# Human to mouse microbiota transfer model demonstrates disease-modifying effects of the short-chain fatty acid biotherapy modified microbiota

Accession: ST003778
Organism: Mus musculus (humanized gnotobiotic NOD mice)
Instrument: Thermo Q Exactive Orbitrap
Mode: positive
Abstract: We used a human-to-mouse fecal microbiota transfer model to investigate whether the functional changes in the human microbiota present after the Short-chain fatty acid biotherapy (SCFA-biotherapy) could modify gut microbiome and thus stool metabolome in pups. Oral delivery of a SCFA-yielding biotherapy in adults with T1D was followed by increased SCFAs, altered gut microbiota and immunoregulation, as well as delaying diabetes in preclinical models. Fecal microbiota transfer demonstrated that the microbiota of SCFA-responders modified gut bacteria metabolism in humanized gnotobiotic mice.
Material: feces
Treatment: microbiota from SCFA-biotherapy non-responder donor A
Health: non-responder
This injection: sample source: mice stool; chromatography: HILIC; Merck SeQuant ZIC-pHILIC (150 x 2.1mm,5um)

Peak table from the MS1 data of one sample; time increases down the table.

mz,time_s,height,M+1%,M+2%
302.1522,915,2.1e6,-,-
330.1752,915,1.3e6,-,-
415.1833,915,1.2e6,-,-
219.0979,916,3.7e6,-,-
291.1551,916,2.3e6,-,-
174.0877,916,2.3e6,-,-
139.0555,916,1.7e6,-,-
118.0706,917,4.4e6,-,-
331.1253,917,4.2e6,-,-
134.0814,917,4.1e6,-,-
307.1501,918,3.0e6,25,-
176.0733,918,1.6e6,-,-
266.0933,918,1.3e6,-,-
119.0837,919,2.6e6,-,-
399.1764,919,2.2e6,-,-
347.1927,919,2.1e6,-,-
101.0791,919,2.0e6,-,-
279.1344,919,1.4e6,-,-
102.0632,920,4.9e6,-,-
118.0978,920,3.1e6,-,-
118.1191,920,2.3e6,-,-
275.1358,920,1.8e6,-,-
344.2547,920,1.5e6,-,-
176.1240,920,1.3e6,-,-
403.1352,920,1.3e6,-,-
118.0736,921,4.0e6,-,-
176.0875,921,3.2e6,-,-
130.1593,921,2.1e6,-,-
333.1774,921,1.6e6,-,-
247.1444,921,1.4e6,-,-
359.1813,921,1.2e6,-,-
301.1875,921,1.2e6,-,-
331.1499,922,2.9e6,-,-
176.1162,922,2.4e6,-,-
176.0783,922,1.8e6,-,-
570.4232,922,1.5e6,-,-
223.0932,922,1.4e6,-,-
330.1389,922,1.3e6,-,-
267.1134,922,1.3e6,-,-
133.0611,922,1.1e6,-,-
177.1002,923,3.7e6,-,-
301.1389,923,3.7e6,-,-
232.0456,923,1.6e6,-,-
139.0685,923,1.4e6,-,-
86.0601,924,5.2e6,-,-
373.1600,924,4.2e6,21,-
277.1399,924,1.8e6,-,-
247.1656,924,1.6e6,-,-
572.8141,924,1.0e6,-,-
275.1727,925,2.1e6,-,-
381.1822,925,1.4e6,-,-
104.0828,925,1.0e6,-,-
102.0633,926,4.3e6,-,-
460.2032,926,1.7e6,-,-
386.2040,926,1.5e6,-,-
205.0825,926,1.4e6,-,-
204.0875,926,1.1e6,-,-
176.1296,926,3.0e6,-,-
374.1443,926,1.7e6,-,-
295.1138,926,1.2e6,-,-
329.1937,927,2.7e6,29,-
383.1806,927,1.2e6,-,-
432.1727,927,1.2e6,-,-
508.2209,927,1.1e6,-,-
310.1766,928,2.6e6,-,-
245.1863,928,1.5e6,-,-
352.1606,929,3.2e6,-,-
248.0591,929,1.2e6,-,-
427.1836,929,1.2e6,-,-
216.1235,929,1.1e6,-,-
148.0972,930,3.3e6,-,-
216.0638,930,2.9e6,-,-
126.0222,930,2.7e6,-,-
345.1655,931,4.3e6,27,-
314.6568,931,3.0e6,-,-
163.0605,931,3.0e6,-,-
447.2095,931,2.1e6,-,-
362.1443,931,1.7e6,-,-
224.0670,931,1.2e6,-,-
262.1038,932,1.9e6,-,-
263.1244,932,1.4e6,-,-
162.0877,932,1.4e6,-,-
166.0715,932,1.2e6,-,-
291.1194,932,1.2e6,-,-
234.0979,933,2.0e6,-,-
368.1933,933,1.4e6,38,-
318.1668,933,1.3e6,-,-
295.1657,933,1.2e6,-,-
285.1445,934,2.7e6,-,-
128.0708,934,2.6e6,-,-
175.1083,934,1.2e6,-,-
248.1609,935,5.4e6,15,-
469.2033,935,2.1e6,-,-
254.0697,935,1.3e6,-,-
401.1921,935,1.2e6,-,-
450.1616,935,1.1e6,-,-
280.1397,936,2.1e6,-,-
332.1937,936,2.0e6,-,-
299.1603,936,1.7e6,-,-
406.2193,936,1.5e6,-,-
